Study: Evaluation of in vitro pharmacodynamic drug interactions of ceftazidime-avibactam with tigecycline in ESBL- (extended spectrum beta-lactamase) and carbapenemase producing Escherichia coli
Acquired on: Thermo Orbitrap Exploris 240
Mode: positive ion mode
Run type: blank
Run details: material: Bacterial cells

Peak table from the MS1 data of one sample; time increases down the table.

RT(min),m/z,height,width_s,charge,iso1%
13.50,186.2214,1.4e4,38,-,-
13.50,192.0766,1.3e4,16,-,-
13.52,192.1381,1.4e4,6,-,-
13.52,376.8484,1.3e4,9,-,-
13.52,148.0868,1.3e4,53,-,-
13.53,74.0599,2.6e5,41,-,-
13.53,103.1228,1.9e5,51,-,-
13.53,100.0755,1.6e5,324,-,-
13.53,148.0773,2.0e4,10,-,-
13.53,289.1543,1.4e4,10,-,-
13.53,271.1285,1.3e4,4,-,-
13.55,69.0446,7.1e4,569,-,-
13.55,310.1759,1.4e4,12,-,-
13.58,88.0755,9.8e4,334,-,-
13.58,241.0309,5.1e4,21,-,-
13.58,208.1078,1.5e4,13,-,-
13.59,134.0810,1.8e5,106,-,-
13.59,180.9037,3.8e4,98,-,-
13.59,140.9955,2.1e4,180,-,-
13.59,707.4898,1.9e4,158,1,49
13.59,153.1384,1.9e4,56,-,-
13.59,156.1210,1.8e4,222,-,-
13.59,182.1366,1.8e4,93,-,-
13.59,213.0868,1.5e4,21,-,-
13.59,131.0530,1.5e4,37,-,-
13.59,284.8885,1.4e4,46,-,-
13.61,194.0922,1.9e4,14,-,-
13.61,299.1826,1.2e4,17,-,-
13.62,162.0759,1.9e4,237,-,-
13.62,245.0952,1.7e4,82,-,-
13.64,227.1222,2.8e4,101,-,-
13.64,758.2200,1.6e4,43,-,-
13.64,101.1072,1.5e4,154,-,-
13.64,209.1031,1.4e4,13,-,-
13.67,74.0963,3.3e5,34,-,-
13.67,74.0599,2.4e5,12,-,-
13.67,259.1649,1.4e4,102,-,-
13.67,177.0769,1.3e4,55,-,-
13.69,124.0867,4.1e4,418,-,-
13.70,316.2226,1.7e4,96,-,-
